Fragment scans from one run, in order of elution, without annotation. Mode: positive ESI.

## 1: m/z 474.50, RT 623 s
mz | Abund
---: | ---:
337.092 | 432
341.017 | 1000
424.153 | 274
429.081 | 554
430.088 | 276
445.119 | 678
446.121 | 430
447.121 | 353
452.258 | 277
463.179 | 275

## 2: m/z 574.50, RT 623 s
mz | Abund
---: | ---:
355.124 | 947
371.097 | 484
554.238 | 591
555.245 | 716
560.305 | 802
564.357 | 481
565.244 | 1000
567.264 | 667
569.295 | 474
570.307 | 461

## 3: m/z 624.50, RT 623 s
mz | Abund
---: | ---:
301.119 | 1000
303.172 | 276
355.072 | 572
355.122 | 566
371.100 | 255
608.347 | 708
609.350 | 386
610.187 | 946
611.188 | 686
612.177 | 459

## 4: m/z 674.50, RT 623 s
mz | Abund
---: | ---:
323.102 | 210
324.103 | 55
327.079 | 42
355.128 | 1000
356.132 | 231
357.135 | 43
655.234 | 33
661.280 | 42
663.269 | 29
669.317 | 40

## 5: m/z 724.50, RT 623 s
mz | Abund
---: | ---:
371.100 | 1000
372.103 | 281
373.099 | 136
377.108 | 243
393.083 | 304
394.081 | 82
409.055 | 137
703.228 | 148
709.239 | 172
710.245 | 88

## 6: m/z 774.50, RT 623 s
mz | Abund
---: | ---:
391.284 | 517
436.183 | 574
750.467 | 512
752.454 | 816
757.406 | 977
759.235 | 452
763.174 | 1000
764.388 | 432
766.357 | 623
768.482 | 548

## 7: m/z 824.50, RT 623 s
mz | Abund
---: | ---:
801.447 | 291
802.245 | 241
803.415 | 260
806.271 | 292
811.295 | 225
812.515 | 383
817.419 | 1000
818.458 | 285
819.427 | 226
820.472 | 217

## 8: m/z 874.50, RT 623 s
mz | Abund
---: | ---:
839.531 | 585
851.327 | 444
856.541 | 978
857.533 | 637
859.421 | 404
860.139 | 396
860.325 | 387
861.498 | 1000
862.518 | 853
868.498 | 406

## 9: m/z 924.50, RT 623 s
mz | Abund
---: | ---:
902.533 | 213
904.968 | 208
905.524 | 405
909.413 | 234
913.359 | 246
914.190 | 209
915.387 | 267
915.552 | 204
921.504 | 1000
922.514 | 572

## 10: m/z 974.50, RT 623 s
mz | Abund
---: | ---:
958.530 | 619
958.928 | 566
959.125 | 522
966.535 | 557
966.724 | 708
966.929 | 697
967.128 | 945
967.333 | 1000
967.532 | 847
968.127 | 557

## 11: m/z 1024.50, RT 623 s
mz | Abund
---: | ---:
1002.585 | 675
1005.594 | 659
1006.482 | 596
1006.701 | 644
1007.837 | 612
1013.880 | 630
1015.862 | 663
1018.597 | 662
1020.161 | 1000
1021.635 | 583

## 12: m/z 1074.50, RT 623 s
mz | Abund
---: | ---:
725.212 | 629
731.221 | 1000
1052.527 | 667
1055.422 | 707
1055.567 | 619
1060.596 | 638
1062.072 | 704
1063.334 | 867
1063.516 | 635
1064.375 | 813

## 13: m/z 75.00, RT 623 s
mz | Abund
---: | ---:
53.000 | 158
53.039 | 51
56.049 | 46
58.063 | 74
59.050 | 1000
60.080 | 93
61.037 | 177
65.038 | 49
69.044 | 160
70.066 | 51

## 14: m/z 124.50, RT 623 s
mz | Abund
---: | ---:
58.064 | 418
59.047 | 101
59.071 | 161
65.038 | 73
70.065 | 107
72.080 | 92
73.064 | 94
118.085 | 1000
119.089 | 72
121.031 | 63

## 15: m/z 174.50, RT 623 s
mz | Abund
---: | ---:
70.066 | 333
73.066 | 235
91.054 | 208
93.064 | 246
103.043 | 249
130.065 | 492
133.065 | 230
135.046 | 466
149.023 | 437
162.114 | 1000

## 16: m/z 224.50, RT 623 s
mz | Abund
---: | ---:
73.064 | 422
91.053 | 272
149.022 | 1000
159.066 | 418
165.055 | 415
173.084 | 281
188.072 | 339
205.158 | 976
217.108 | 488
220.184 | 336

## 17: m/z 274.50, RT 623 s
mz | Abund
---: | ---:
149.024 | 1000
211.087 | 104
212.096 | 186
213.101 | 114
225.100 | 126
227.118 | 206
239.119 | 115
240.091 | 141
241.099 | 445
255.112 | 708

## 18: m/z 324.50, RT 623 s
mz | Abund
---: | ---:
212.097 | 165
227.118 | 224
240.091 | 193
241.098 | 742
255.115 | 965
256.117 | 247
283.109 | 1000
284.112 | 265
301.120 | 726
302.124 | 338

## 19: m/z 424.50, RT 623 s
mz | Abund
---: | ---:
133.086 | 150
138.051 | 126
299.137 | 1000
300.138 | 217
301.115 | 148
321.120 | 208
393.079 | 220
402.282 | 169
409.056 | 326
420.261 | 135

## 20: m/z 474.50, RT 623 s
mz | Abund
---: | ---:
147.066 | 222
221.085 | 235
337.101 | 305
341.020 | 1000
355.126 | 244
429.085 | 584
430.086 | 221
445.117 | 610
459.275 | 250
461.245 | 220

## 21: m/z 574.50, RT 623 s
mz | Abund
---: | ---:
355.128 | 724
371.103 | 387
393.081 | 512
553.261 | 562
560.319 | 632
561.325 | 396
563.230 | 408
565.250 | 1000
567.271 | 434
569.294 | 548

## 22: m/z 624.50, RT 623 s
mz | Abund
---: | ---:
301.120 | 679
303.170 | 263
355.070 | 506
355.129 | 297
371.102 | 375
608.339 | 656
609.348 | 419
610.183 | 1000
611.179 | 636
612.192 | 503

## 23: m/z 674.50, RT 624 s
mz | Abund
---: | ---:
301.123 | 66
323.102 | 262
327.078 | 49
343.050 | 63
355.128 | 1000
356.130 | 254
357.136 | 61
658.351 | 48
664.403 | 45
669.311 | 65

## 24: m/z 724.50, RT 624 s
mz | Abund
---: | ---:
371.100 | 1000
372.103 | 272
373.097 | 144
377.105 | 371
393.082 | 495
394.085 | 118
409.053 | 150
703.237 | 132
709.247 | 244
710.245 | 84

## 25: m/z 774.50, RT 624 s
mz | Abund
---: | ---:
409.052 | 550
436.190 | 578
437.193 | 539
735.410 | 661
752.460 | 969
757.419 | 683
758.220 | 1000
758.411 | 566
761.335 | 593
769.345 | 782

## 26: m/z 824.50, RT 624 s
mz | Abund
---: | ---:
801.435 | 217
804.282 | 299
806.288 | 221
807.368 | 178
812.508 | 186
815.387 | 183
816.112 | 172
817.421 | 1000
818.481 | 233
819.426 | 277

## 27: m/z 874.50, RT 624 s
mz | Abund
---: | ---:
839.531 | 405
852.513 | 376
856.543 | 908
857.543 | 591
859.432 | 402
860.730 | 442
861.438 | 346
861.509 | 1000
862.512 | 518
864.514 | 387

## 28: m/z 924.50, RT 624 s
mz | Abund
---: | ---:
900.578 | 255
902.359 | 203
905.534 | 361
906.543 | 228
907.786 | 190
910.542 | 214
918.773 | 214
920.530 | 224
921.494 | 1000
922.521 | 565

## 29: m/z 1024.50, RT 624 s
mz | Abund
---: | ---:
992.154 | 846
1003.333 | 872
1006.386 | 913
1006.594 | 918
1009.365 | 961
1010.599 | 1000
1014.098 | 875
1015.628 | 856
1019.589 | 834
1020.633 | 901

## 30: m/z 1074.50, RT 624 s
mz | Abund
---: | ---:
731.224 | 883
747.204 | 697
1048.647 | 731
1051.612 | 687
1054.059 | 787
1055.849 | 803
1057.331 | 1000
1057.878 | 673
1064.360 | 850
1065.586 | 751

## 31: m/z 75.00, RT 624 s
mz | Abund
---: | ---:
52.030 | 58
53.002 | 157
53.038 | 62
58.063 | 92
59.049 | 1000
60.046 | 140
60.076 | 66
61.034 | 155
69.044 | 250
72.079 | 55

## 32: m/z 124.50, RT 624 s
mz | Abund
---: | ---:
58.066 | 537
59.049 | 142
59.072 | 164
65.039 | 108
70.065 | 111
73.066 | 100
114.066 | 94
118.087 | 1000
121.030 | 84
122.096 | 101

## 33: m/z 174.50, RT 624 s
mz | Abund
---: | ---:
120.080 | 311
130.064 | 524
133.065 | 178
135.043 | 330
149.025 | 686
157.091 | 186
158.096 | 186
162.113 | 1000
163.041 | 182
170.096 | 185

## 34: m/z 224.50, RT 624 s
mz | Abund
---: | ---:
73.064 | 378
91.055 | 295
121.064 | 307
149.022 | 1000
159.063 | 500
165.056 | 646
205.157 | 928
207.158 | 345
217.106 | 428
219.172 | 451

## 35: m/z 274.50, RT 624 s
mz | Abund
---: | ---:
149.023 | 1000
198.081 | 121
212.093 | 184
213.103 | 124
225.104 | 126
227.120 | 178
239.117 | 107
240.091 | 146
241.096 | 399
255.114 | 560

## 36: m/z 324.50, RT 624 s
mz | Abund
---: | ---:
212.098 | 197
227.119 | 225
241.098 | 722
242.101 | 188
255.114 | 870
256.117 | 250
283.108 | 1000
284.112 | 320
301.119 | 836
302.123 | 294

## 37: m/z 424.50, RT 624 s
mz | Abund
---: | ---:
133.086 | 107
138.053 | 71
299.137 | 1000
300.142 | 196
301.122 | 69
321.127 | 88
393.081 | 128
402.285 | 118
409.058 | 176
409.193 | 119

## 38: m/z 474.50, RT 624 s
mz | Abund
---: | ---:
147.065 | 449
221.085 | 357
281.052 | 315
337.091 | 390
341.019 | 1000
429.088 | 705
431.089 | 360
445.116 | 997
451.291 | 336
453.202 | 323

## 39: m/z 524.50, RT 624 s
mz | Abund
---: | ---:
281.049 | 1000
282.049 | 311
355.128 | 259
503.101 | 427
505.107 | 242
505.258 | 251
509.271 | 390
519.137 | 275
520.122 | 217
522.269 | 236

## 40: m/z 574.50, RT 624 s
mz | Abund
---: | ---:
355.126 | 705
371.108 | 566
534.191 | 791
543.316 | 592
560.304 | 826
563.395 | 603
565.246 | 1000
569.252 | 873
570.306 | 700
571.352 | 603

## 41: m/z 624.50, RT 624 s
mz | Abund
---: | ---:
301.116 | 1000
303.169 | 456
355.069 | 698
355.127 | 427
607.308 | 339
608.344 | 987
610.182 | 993
611.173 | 771
612.187 | 454
613.185 | 319

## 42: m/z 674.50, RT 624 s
mz | Abund
---: | ---:
323.100 | 210
324.103 | 56
327.078 | 52
355.128 | 1000
356.130 | 173
357.133 | 45
653.321 | 38
657.342 | 50
661.273 | 51
665.292 | 42

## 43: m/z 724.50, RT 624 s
mz | Abund
---: | ---:
371.099 | 1000
372.102 | 254
373.097 | 144
377.107 | 351
393.081 | 437
394.086 | 94
409.056 | 154
703.235 | 81
709.237 | 248
710.247 | 97

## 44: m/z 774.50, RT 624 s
mz | Abund
---: | ---:
436.186 | 322
735.462 | 308
752.461 | 1000
757.410 | 450
758.237 | 550
758.399 | 419
767.360 | 352
768.497 | 351
771.391 | 498
772.382 | 334

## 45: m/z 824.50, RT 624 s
mz | Abund
---: | ---:
784.235 | 171
801.449 | 280
803.408 | 261
804.284 | 193
805.423 | 188
806.458 | 295
812.520 | 335
817.422 | 1000
818.430 | 307
819.430 | 317

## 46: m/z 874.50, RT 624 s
mz | Abund
---: | ---:
839.515 | 549
852.505 | 750
856.551 | 1000
857.542 | 654
860.343 | 593
860.530 | 668
861.491 | 755
862.506 | 544
867.330 | 557
868.368 | 570

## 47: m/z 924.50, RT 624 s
mz | Abund
---: | ---:
900.563 | 356
904.972 | 255
905.362 | 350
905.531 | 391
909.323 | 291
909.767 | 242
914.337 | 358
915.378 | 238
921.493 | 1000
922.500 | 503

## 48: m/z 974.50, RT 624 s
mz | Abund
---: | ---:
956.575 | 646
958.540 | 683
958.713 | 645
959.560 | 783
965.532 | 958
966.537 | 946
966.739 | 764
966.924 | 1000
967.125 | 880
967.526 | 765

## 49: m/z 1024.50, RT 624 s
mz | Abund
---: | ---:
992.109 | 758
1001.396 | 1000
1009.635 | 788
1012.378 | 716
1013.631 | 740
1013.882 | 761
1014.475 | 739
1019.631 | 719
1021.447 | 939
1022.384 | 720

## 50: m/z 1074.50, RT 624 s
mz | Abund
---: | ---:
725.218 | 812
731.235 | 671
1052.130 | 706
1052.672 | 647
1053.892 | 995
1057.148 | 692
1057.653 | 1000
1063.493 | 711
1068.603 | 806
1071.385 | 970

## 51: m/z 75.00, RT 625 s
mz | Abund
---: | ---:
53.004 | 96
53.039 | 29
56.050 | 40
57.062 | 33
58.068 | 41
59.053 | 1000
61.040 | 111
69.045 | 143
70.063 | 37
72.080 | 56

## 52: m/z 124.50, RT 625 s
mz | Abund
---: | ---:
58.065 | 646
59.049 | 90
59.073 | 232
65.038 | 98
70.065 | 92
72.081 | 67
73.068 | 87
77.040 | 62
118.086 | 1000
119.087 | 98

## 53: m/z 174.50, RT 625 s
mz | Abund
---: | ---:
70.066 | 298
73.064 | 281
91.056 | 362
103.044 | 292
107.051 | 308
120.082 | 366
130.066 | 503
135.045 | 435
149.025 | 614
162.114 | 1000

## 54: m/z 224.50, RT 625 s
mz | Abund
---: | ---:
129.066 | 236
149.022 | 1000
159.062 | 235
165.054 | 350
177.052 | 324
205.157 | 942
207.163 | 315
217.106 | 327
219.171 | 339
220.178 | 344

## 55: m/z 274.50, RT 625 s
mz | Abund
---: | ---:
149.023 | 1000
150.027 | 134
198.083 | 124
212.096 | 128
213.101 | 112
227.117 | 161
239.120 | 120
240.091 | 109
241.097 | 435
255.113 | 647

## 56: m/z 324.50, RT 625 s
mz | Abund
---: | ---:
213.101 | 169
227.117 | 206
241.097 | 703
242.102 | 171
255.113 | 844
256.117 | 214
283.109 | 1000
284.111 | 374
301.119 | 802
302.122 | 256

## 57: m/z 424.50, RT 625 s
mz | Abund
---: | ---:
133.084 | 161
299.138 | 1000
300.140 | 266
301.127 | 112
321.123 | 103
393.090 | 103
402.284 | 145
405.171 | 99
409.056 | 176
415.256 | 126

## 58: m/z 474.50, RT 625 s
mz | Abund
---: | ---:
281.048 | 264
337.093 | 446
341.017 | 793
343.016 | 357
429.090 | 649
442.277 | 261
445.116 | 1000
446.123 | 338
453.210 | 341
465.219 | 268

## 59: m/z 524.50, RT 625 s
mz | Abund
---: | ---:
281.049 | 1000
282.051 | 242
393.078 | 270
415.034 | 300
503.107 | 400
503.297 | 256
504.109 | 326
507.243 | 273
519.143 | 376
520.132 | 246

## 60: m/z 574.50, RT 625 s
mz | Abund
---: | ---:
301.135 | 749
343.164 | 925
355.124 | 712
393.087 | 856
553.250 | 726
560.310 | 764
563.255 | 1000
565.266 | 879
567.255 | 698
569.302 | 699

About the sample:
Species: Homo sapiens
Acquired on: TripleTOF 5600+
Material: serum
Method: SWATH positive mode
Clinical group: NASH with hepatocellular carcinoma
Title: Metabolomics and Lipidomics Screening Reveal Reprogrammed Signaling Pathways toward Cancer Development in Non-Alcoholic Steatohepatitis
